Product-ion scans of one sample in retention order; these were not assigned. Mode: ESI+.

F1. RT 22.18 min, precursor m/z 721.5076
{184.2389, 20},{239.2483, 14},{416.2025, 10},{421.3352, 10},{437.3817, 13},{459.1912, 10},{464.3956, 26},{469.5531, 10},{479.4125, 11},{483.2245, 16},{537.5464, 13},{551.7455, 15},{560.5352, 14},{563.2571, 9},{578.5812, 12},{580.5149, 88},{583.5754, 11},{598.6377, 13},{605.0876, 14},{617.5122, 14},{635.9650, 12},{661.4575, 51},{662.3724, 11},{663.4202, 34},{674.6821, 25},{675.5563, 10},{676.7051, 14},{684.8575, 12},{685.6419, 30},{691.3616, 28},{692.6433, 23},{693.8525, 15},{702.8093, 20},{703.6482, 100},{704.6395, 14},{712.3347, 13}

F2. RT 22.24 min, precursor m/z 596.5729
{92.9983, 86},{121.8572, 88},{130.9079, 70},{135.8637, 71},{167.9301, 81},{180.1830, 81},{217.7796, 100},{296.0073, 76},{374.8303, 86},{376.7032, 73},{391.3039, 74},{497.1552, 71},{497.1788, 71}

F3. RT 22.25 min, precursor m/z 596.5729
{253.2419, 10},{312.7161, 13},{327.2961, 18},{355.3526, 13},{356.3557, 9},{370.3526, 7},{390.2014, 12},{411.3286, 8},{412.4990, 10},{425.7563, 11},{466.6545, 17},{467.3951, 49},{477.7393, 7},{511.1028, 23},{518.5403, 12},{519.7712, 8},{521.4706, 24},{522.7225, 23},{523.4246, 100},{525.5261, 6},{528.4048, 8},{535.7161, 7},{537.0036, 24},{537.6801, 20},{538.8184, 42},{539.5475, 7},{553.2648, 20},{560.4178, 8},{561.4874, 8},{566.2786, 7},{577.5234, 27},{578.7119, 57},{579.4340, 85},{586.9015, 9},{588.9827, 11},{591.0337, 10}

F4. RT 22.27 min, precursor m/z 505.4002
{109.1164, 3},{178.2266, 2},{183.2380, 4},{221.1919, 2},{251.2714, 3},{253.1324, 5},{274.1808, 4},{280.2252, 2},{283.2299, 3},{305.3259, 3},{353.2861, 3},{358.2798, 2},{372.3655, 3},{379.3455, 2},{387.1475, 2},{393.3765, 3},{394.9283, 3},{407.3358, 19},{408.2936, 4},{413.6540, 2},{421.3681, 4},{423.2000, 2},{445.2775, 7},{447.5302, 12},{449.4185, 4},{460.0927, 5},{461.4126, 5},{462.2470, 4},{469.4066, 6},{476.4421, 4},{477.5556, 5},{487.4685, 39},{488.4561, 32},{496.9229, 34},{498.9402, 7},{505.4064, 100}

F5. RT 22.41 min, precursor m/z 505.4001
{96.1089, 5},{138.9625, 6},{179.2191, 7},{193.1304, 7},{210.9697, 5},{235.2004, 6},{253.0251, 8},{281.2250, 5},{282.8302, 6},{303.3324, 10},{315.0229, 5},{335.1863, 8},{349.1629, 5},{371.1711, 10},{375.3089, 5},{380.1149, 6},{387.1175, 5},{404.9819, 10},{407.3961, 5},{417.3331, 5},{420.1741, 18},{421.2892, 6},{423.7702, 7},{434.6514, 11},{445.1904, 23},{446.0049, 9},{447.1043, 13},{447.8734, 12},{459.3994, 10},{462.2839, 7},{469.3582, 11},{471.8057, 6},{473.5464, 6},{487.3962, 81},{488.2472, 57},{497.1072, 100}

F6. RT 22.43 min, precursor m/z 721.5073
{91.0701, 27},{98.0211, 36},{107.9514, 34},{109.9752, 36},{163.0243, 32},{184.0730, 100},{209.1435, 35},{266.7081, 33},{388.4290, 35},{492.9545, 36},{634.4218, 33},{636.9569, 36},{647.9195, 40},{669.7177, 39},{688.9035, 34}

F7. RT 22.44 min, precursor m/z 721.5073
{184.1072, 9},{283.1495, 14},{367.4438, 9},{388.3400, 10},{425.3898, 13},{439.5123, 9},{452.2234, 9},{465.3826, 26},{469.4210, 10},{545.4130, 10},{551.5540, 11},{575.4447, 9},{577.4670, 11},{579.6030, 24},{589.2896, 11},{595.4318, 19},{621.3027, 11},{623.5447, 14},{636.5911, 81},{641.3575, 11},{647.4271, 16},{658.5162, 15},{661.3270, 54},{662.8251, 30},{663.6024, 49},{674.5522, 14},{675.4785, 33},{677.5519, 19},{679.3958, 15},{685.6861, 51},{686.7153, 19},{688.5218, 10},{702.7521, 50},{703.5774, 100},{704.6643, 45},{711.7378, 14}

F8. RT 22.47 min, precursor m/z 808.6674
{146.9820, 13},{165.9739, 4},{184.0739, 67},{185.0782, 11},{186.0773, 5},{198.0896, 100},{262.2533, 30},{264.2680, 4},{283.9738, 4},{298.7343, 3},{405.1210, 4},{510.7296, 4},{511.4523, 4},{601.2341, 3},{624.5679, 11},{625.5747, 87},{744.5022, 4},{749.5685, 31},{790.4675, 15}

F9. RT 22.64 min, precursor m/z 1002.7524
{254.1822, 100},{282.2455, 9},{611.6199, 1},{623.4881, 2},{651.4864, 33},{747.8668, 1},{748.5248, 3},{749.5148, 8},{946.5903, 1},{984.8372, 2}

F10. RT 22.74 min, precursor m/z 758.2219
{147.0661, 23},{149.0453, 45},{167.0560, 4},{207.0330, 12},{209.0122, 2},{221.0850, 46},{223.0643, 3},{225.0436, 21},{239.0955, 10},{266.9999, 8},{281.0518, 100},{285.0103, 8},{295.1031, 3},{299.0625, 46},{324.9862, 2},{326.9665, 12},{341.0188, 69},{344.9775, 10},{355.0710, 40},{359.0294, 34},{400.9852, 6},{415.0378, 50},{429.0896, 15},{460.9508, 2},{475.0047, 6},{503.1077, 4}

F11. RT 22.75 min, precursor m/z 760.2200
{147.0660, 30},{149.0452, 62},{150.0439, 7},{184.0738, 49},{207.0329, 15},{221.0850, 53},{222.0854, 12},{223.0804, 11},{225.0435, 24},{239.0951, 11},{266.9995, 8},{281.0518, 100},{282.0522, 38},{283.0489, 35},{285.0111, 7},{299.0623, 47},{300.0628, 18},{301.0594, 17},{326.9651, 11},{328.9643, 7},{341.0186, 57},{342.0191, 30},{343.0164, 36},{344.9760, 8},{355.0710, 33},{356.0717, 16},{357.0680, 21},{359.0292, 28},{360.0294, 16},{361.0272, 17},{415.0375, 34},{416.0383, 24},{417.0359, 34},{429.0898, 10},{430.0903, 7},{431.0880, 9}

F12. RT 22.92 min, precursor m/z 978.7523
{97.1055, 6},{120.9660, 21},{122.1506, 4},{140.8291, 4},{167.1467, 4},{183.0268, 4},{208.8640, 4},{219.0815, 4},{254.2486, 100},{374.2097, 11},{375.2100, 9},{408.3094, 4},{452.0461, 4},{452.8925, 5},{572.1039, 4},{572.1628, 4},{577.1544, 4},{603.5129, 5},{604.5334, 7},{626.5237, 11},{627.5276, 11},{652.6027, 20},{659.5732, 4},{727.8612, 4},{776.5954, 17},{869.3770, 4},{978.7576, 10}

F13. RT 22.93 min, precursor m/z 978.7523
{254.1838, 100},{255.0034, 1},{282.1830, 5},{311.3636, 1},{374.1337, 7},{375.1010, 3},{572.5178, 1},{626.7061, 2},{627.5384, 18},{628.5237, 1},{654.6929, 3},{696.3825, 2},{697.4537, 1},{723.4719, 3},{724.5278, 12},{725.5167, 14},{734.1742, 1},{761.6420, 1},{835.6068, 10},{836.6379, 2},{893.6277, 5},{894.5807, 1},{898.6935, 1},{918.7444, 5},{919.5315, 1},{920.5750, 6},{921.6055, 2},{942.0769, 2},{943.1185, 4},{943.7545, 15},{959.7976, 3},{960.7311, 9},{961.7826, 2},{968.0446, 1}

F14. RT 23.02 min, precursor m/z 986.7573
{254.1897, 100},{254.8293, 4},{282.2509, 19},{374.1890, 4},{375.2050, 2},{635.5434, 10},{705.5806, 2},{731.5162, 6},{732.5457, 17},{733.5467, 19},{776.6409, 1},{968.8872, 1}

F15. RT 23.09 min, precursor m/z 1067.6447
{158.0043, 1},{181.7861, 1},{226.8015, 1},{260.2229, 1},{450.9657, 1},{464.0766, 1},{469.0493, 1},{543.9951, 1},{569.0826, 1},{624.4147, 1},{668.0662, 1},{679.6085, 2},{787.3343, 12},{801.3248, 1},{843.3958, 68},{847.5330, 1},{899.4591, 93},{955.5212, 100},{1011.5835, 21}

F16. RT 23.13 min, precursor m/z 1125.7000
{429.3745, 2},{498.3439, 2},{503.4521, 3},{626.7529, 2},{637.3509, 4},{686.7862, 2},{722.6706, 2},{737.4739, 2},{759.2466, 2},{771.5219, 5},{772.5991, 3},{796.5176, 2},{797.5194, 4},{836.7477, 4},{837.9301, 3},{843.6624, 2},{883.8369, 2},{955.6880, 2},{966.6769, 2},{971.7131, 2},{981.7556, 3},{983.6492, 2},{1040.7439, 6},{1057.7454, 4},{1064.6865, 2},{1065.6429, 8},{1067.6063, 68},{1068.8458, 2},{1075.9192, 2},{1087.7328, 2},{1089.6648, 2},{1107.0404, 8},{1108.1420, 8},{1108.8766, 2},{1109.7539, 2},{1125.6913, 100}

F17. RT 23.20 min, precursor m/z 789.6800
{184.0339, 100},{185.0295, 25},{186.0213, 9},{732.1973, 2},{733.2321, 10},{771.6511, 23}

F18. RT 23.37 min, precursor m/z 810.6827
{146.9822, 17},{184.0735, 44},{223.9675, 4},{225.9794, 5},{250.2539, 15},{251.2571, 15},{252.2554, 5},{252.2722, 4},{262.2535, 94},{263.2571, 76},{264.2714, 42},{265.2715, 5},{280.2623, 9},{282.2801, 9},{346.1978, 5},{389.6747, 5},{419.3403, 5},{525.7409, 5},{618.5761, 4},{626.5835, 14},{627.5911, 100},{629.6046, 7},{630.6124, 14},{632.6280, 11},{685.1180, 4},{751.5833, 39}

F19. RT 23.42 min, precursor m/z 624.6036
{127.0864, 38},{129.0122, 22},{162.2057, 19},{166.1226, 21},{178.0505, 13},{186.0915, 20},{212.0786, 19},{213.1192, 13},{245.2056, 26},{259.1861, 25},{297.2627, 21},{312.2562, 30},{313.2246, 18},{314.3268, 24},{338.2993, 26},{350.1283, 22},{358.3546, 14},{367.2706, 11},{386.2673, 13},{467.2584, 16},{475.4619, 18},{480.8827, 27},{511.3855, 34},{519.2698, 15},{522.3591, 13},{548.4355, 41},{557.5436, 29},{566.4521, 29},{568.4567, 17},{588.6407, 42},{594.6631, 21},{596.5932, 100},{606.5372, 70},{607.5101, 45},{615.3406, 56},{616.0123, 52}

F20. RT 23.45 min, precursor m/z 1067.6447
{843.3949, 4},{899.4590, 21},{955.5210, 100},{1011.5832, 11},{1067.6461, 1}

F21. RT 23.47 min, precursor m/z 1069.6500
{844.4019, 2},{845.4023, 3},{900.4617, 8},{901.4642, 20},{955.5311, 2},{956.5246, 26},{957.5270, 100},{1012.5878, 1},{1013.5894, 12},{1069.6466, 1}

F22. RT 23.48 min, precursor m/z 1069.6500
{956.5758, 3},{957.5614, 13},{1012.9208, 22},{1013.6294, 100}

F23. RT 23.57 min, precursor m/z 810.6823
{133.0429, 4},{133.0862, 11},{167.1965, 5},{177.8965, 4},{184.0737, 100},{198.0897, 31},{262.2534, 35},{283.7552, 4},{291.2319, 8},{354.9708, 4},{371.9860, 4},{428.0421, 5},{627.5889, 22},{670.3730, 5},{680.8560, 5},{748.1949, 4},{751.5866, 6}

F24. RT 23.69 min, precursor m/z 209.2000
{135.1771, 2},{139.1040, 37},{148.9722, 100},{166.9151, 70},{168.2132, 1},{181.1436, 2},{182.2133, 58},{182.8666, 1},{190.9894, 88},{191.8406, 3},{209.1987, 8}

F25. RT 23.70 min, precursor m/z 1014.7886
{95.0849, 5},{97.1018, 3},{109.1019, 3},{120.9664, 70},{121.1011, 4},{135.1171, 4},{176.9928, 7},{203.1800, 3},{254.2488, 12},{255.2520, 5},{276.2282, 4},{282.2799, 100},{307.2984, 6},{308.3040, 6},{310.3112, 21},{374.2078, 46},{375.2108, 23},{376.2177, 3},{402.2385, 15},{403.2432, 10},{491.2536, 12},{492.2595, 13},{607.5026, 3},{634.5314, 3},{635.5358, 8},{640.5740, 4},{661.5515, 5},{662.5598, 20},{663.5625, 7},{705.4879, 3},{731.5010, 3},{732.5043, 10},{733.5150, 13},{759.5356, 10},{760.5382, 20},{761.5363, 9}

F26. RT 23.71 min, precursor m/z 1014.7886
{254.3160, 2},{282.2465, 100},{310.3387, 29},{374.2012, 11},{375.2250, 6},{402.2543, 4},{403.2447, 3},{607.5662, 1},{635.5820, 6},{705.5419, 2},{731.6012, 8},{732.5387, 21},{733.5349, 18},{758.6196, 1},{759.6094, 22},{760.5694, 60},{761.5840, 20},{776.6175, 1},{996.9488, 1}

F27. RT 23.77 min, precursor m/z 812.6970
{100.9532, 3},{102.0811, 3},{102.1152, 3},{114.1242, 4},{166.0543, 4},{166.8725, 3},{184.0739, 43},{185.0785, 4},{229.0457, 4},{243.1858, 4},{266.2855, 10},{284.2958, 27},{302.3058, 8},{498.3577, 4},{534.6458, 4},{560.5951, 3},{561.5927, 3},{614.6345, 5},{632.6357, 100},{702.2361, 4},{717.9702, 4},{794.6779, 12},{812.6892, 23}

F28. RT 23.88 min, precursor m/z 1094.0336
{94.9735, 17},{98.0681, 18},{99.0219, 18},{109.9592, 19},{125.1084, 18},{127.0693, 18},{132.9251, 17},{138.9622, 16},{176.0116, 18},{177.9355, 19},{185.0613, 19},{213.9417, 18},{226.9044, 21},{312.9742, 21},{320.8048, 19},{379.6725, 16},{418.8736, 21},{444.8484, 19},{467.1344, 19},{509.8208, 20},{569.8450, 19},{576.7165, 18},{629.0026, 21},{648.5472, 20},{758.1918, 20},{1035.7578, 100},{1039.2108, 18}

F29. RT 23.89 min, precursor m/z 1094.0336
{311.3053, 4},{341.1719, 6},{465.5386, 2},{466.4979, 4},{491.2545, 4},{613.6559, 4},{650.5480, 7},{651.6103, 64},{652.4263, 4},{675.5396, 6},{683.6150, 4},{710.3456, 2},{747.5572, 6},{748.4941, 41},{749.5394, 68},{750.4230, 12},{765.5616, 5},{772.6880, 2},{811.4671, 5},{821.7495, 2},{825.5853, 7},{829.7211, 3},{845.6092, 5},{908.8075, 6},{995.7844, 6},{1009.4388, 7},{1017.9284, 4},{1030.6963, 3},{1033.7523, 7},{1035.0750, 5},{1035.7847, 100},{1036.6624, 18},{1058.1857, 5},{1058.8185, 4},{1074.8936, 11},{1075.8788, 11}

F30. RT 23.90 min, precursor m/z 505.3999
{107.0189, 5},{165.1610, 5},{235.1820, 6},{249.0478, 5},{253.0038, 33},{269.1751, 5},{282.7386, 8},{295.2238, 8},{323.2829, 5},{324.1180, 5},{351.1496, 12},{361.3054, 6},{363.1121, 10},{363.9469, 6},{377.2527, 6},{379.3779, 6},{385.3975, 9},{407.2680, 25},{423.5118, 13},{430.2801, 5},{431.2769, 7},{435.2691, 5},{445.1845, 36},{446.1452, 15},{447.1664, 12},{450.2265, 8},{460.4622, 7},{466.9974, 5},{467.9322, 5},{469.4594, 7},{470.4332, 5},{471.4748, 15},{475.3674, 6},{487.4485, 100},{488.4283, 76},{496.9729, 89}

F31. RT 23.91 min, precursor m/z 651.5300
{141.0793, 7},{143.0252, 9},{145.0945, 10},{147.1156, 5},{155.0034, 8},{157.1430, 9},{159.1588, 8},{169.1888, 10},{171.0429, 10},{173.1629, 12},{175.1025, 4},{181.0494, 5},{183.1089, 10},{185.1111, 10},{187.1762, 5},{195.1186, 6},{197.2004, 8},{199.0998, 9},{201.1635, 8},{209.0770, 6},{211.1295, 12},{213.1626, 12},{223.1035, 6},{225.2005, 5},{227.2231, 6},{237.1969, 6},{239.1617, 6},{253.2635, 5},{267.3029, 10},{293.2047, 5},{311.2974, 5},{341.2706, 100},{367.3548, 14},{593.5914, 33},{632.7641, 5},{633.6357, 31}

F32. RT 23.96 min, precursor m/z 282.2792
{121.1124, 1},{123.1534, 1},{125.1522, 1},{128.1099, 1},{135.1783, 1},{137.1624, 1},{139.1852, 1},{149.1771, 4},{151.1905, 2},{165.1866, 1},{170.0740, 2},{177.1920, 2},{179.1737, 1},{181.1680, 1},{182.2162, 1},{198.2292, 2},{205.1082, 1},{206.1123, 1},{207.1045, 1},{208.2100, 2},{212.2015, 1},{222.2563, 1},{226.2433, 1},{240.1946, 1},{247.2391, 23},{248.0474, 1},{252.2959, 1},{264.2399, 2},{265.2348, 44},{282.2828, 100}

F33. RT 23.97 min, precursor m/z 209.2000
{121.0521, 1},{124.1660, 1},{139.0958, 41},{149.0014, 100},{153.0400, 8},{163.1709, 1},{166.1476, 4},{167.0451, 43},{177.1286, 1},{181.1027, 2},{182.2148, 52},{191.0657, 90},{191.9437, 1}

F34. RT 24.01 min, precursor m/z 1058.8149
{341.3802, 3},{367.1892, 9},{402.2765, 21},{403.2767, 23},{404.2798, 7},{430.3347, 5},{431.3377, 3},{458.3102, 3},{651.6476, 10},{666.0832, 3},{677.7303, 3},{679.6553, 7},{713.5788, 13},{714.4207, 17},{736.5980, 3},{748.6042, 11},{749.6487, 26},{775.6884, 20},{776.5665, 67},{777.6528, 100},{801.9837, 6},{802.8073, 5},{805.7795, 3},{806.5073, 7},{863.9766, 3},{901.0873, 3},{938.5218, 4},{940.9498, 4},{973.8314, 5},{998.9256, 4},{999.7776, 5},{1000.9286, 10},{1002.8099, 3},{1022.8528, 3},{1029.8844, 3},{1041.0715, 7}

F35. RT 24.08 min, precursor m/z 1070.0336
{416.2913, 6},{432.4334, 5},{460.1104, 7},{465.4081, 41},{466.3772, 50},{467.5521, 10},{576.6483, 5},{588.4867, 16},{625.4515, 6},{626.5127, 17},{627.6957, 15},{711.0762, 10},{723.6671, 21},{724.4829, 100},{725.4901, 77},{726.3041, 6},{743.0281, 7},{772.3915, 7},{774.5876, 16},{813.5833, 5},{817.6115, 6},{837.7942, 8},{912.4366, 5},{926.7864, 5},{940.9840, 6},{970.7941, 6},{984.6496, 10},{1009.6939, 22},{1010.6418, 6},{1011.6122, 54},{1012.3325, 12},{1013.5092, 40},{1024.6752, 8},{1051.8781, 37},{1053.0112, 34},{1053.7808, 5}

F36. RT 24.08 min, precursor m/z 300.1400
{157.1850, 21},{171.1035, 4},{181.0345, 3},{193.1064, 6},{195.1935, 6},{197.2088, 15},{215.1593, 32},{240.2245, 24},{241.0759, 10},{245.1356, 5},{265.2801, 5},{272.3229, 11},{282.3243, 25},{283.3298, 100}

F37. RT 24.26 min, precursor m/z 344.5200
{105.0600, 3},{106.1235, 26},{147.9200, 2},{164.1880, 3},{165.1313, 5},{171.0506, 2},{179.1653, 2},{186.2002, 25},{187.1830, 6},{192.1649, 3},{232.2532, 5},{241.2235, 32},{243.8207, 5},{245.1828, 3},{250.1633, 5},{259.2338, 2},{263.0384, 20},{270.1854, 3},{278.7542, 3},{283.0433, 3},{284.2879, 14},{285.1202, 20},{288.2272, 9},{295.3287, 4},{300.2776, 10},{301.3144, 6},{302.1941, 4},{302.9860, 20},{303.9776, 9},{307.9362, 14},{309.0814, 5},{316.3406, 5},{321.1083, 4},{326.3031, 79},{327.2719, 100},{328.2249, 10}

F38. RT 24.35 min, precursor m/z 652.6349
{169.0088, 5},{283.1653, 5},{297.3008, 12},{302.2159, 5},{337.3724, 15},{338.3360, 5},{341.1018, 4},{367.3435, 7},{368.4400, 32},{382.1718, 5},{385.1852, 7},{388.1932, 4},{396.2879, 4},{402.2147, 4},{452.2524, 6},{466.2527, 4},{470.3824, 8},{479.3282, 6},{496.5468, 4},{507.4508, 5},{560.1843, 5},{562.5379, 9},{565.1521, 13},{567.1379, 12},{580.4357, 7},{592.4521, 26},{594.6227, 20},{595.3340, 4},{596.4732, 28},{616.0461, 6},{622.3898, 5},{624.7263, 10},{633.4656, 5},{634.4993, 100},{635.4069, 91},{644.5219, 7}

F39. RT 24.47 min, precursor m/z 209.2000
{81.0964, 1},{127.1443, 1},{135.1276, 3},{139.1146, 42},{148.9691, 100},{150.9861, 2},{153.1372, 7},{163.1288, 3},{167.0592, 55},{168.1134, 2},{181.0695, 2},{182.2295, 51},{189.8184, 2},{190.9914, 82}

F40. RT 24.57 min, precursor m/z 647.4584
{147.1175, 1},{189.1644, 1},{291.1153, 1},{347.1784, 4},{348.1815, 1},{385.2308, 2},{403.2415, 1},{441.2935, 13},{442.2967, 3},{591.3984, 3},{592.4022, 1},{647.4611, 100}

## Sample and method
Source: Homo sapiens
Instrument: LTQ Velos ETD
Method: LC-MS/MS lipidomics, positive mode
Clinical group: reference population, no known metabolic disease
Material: cerebrospinal fluid
Study: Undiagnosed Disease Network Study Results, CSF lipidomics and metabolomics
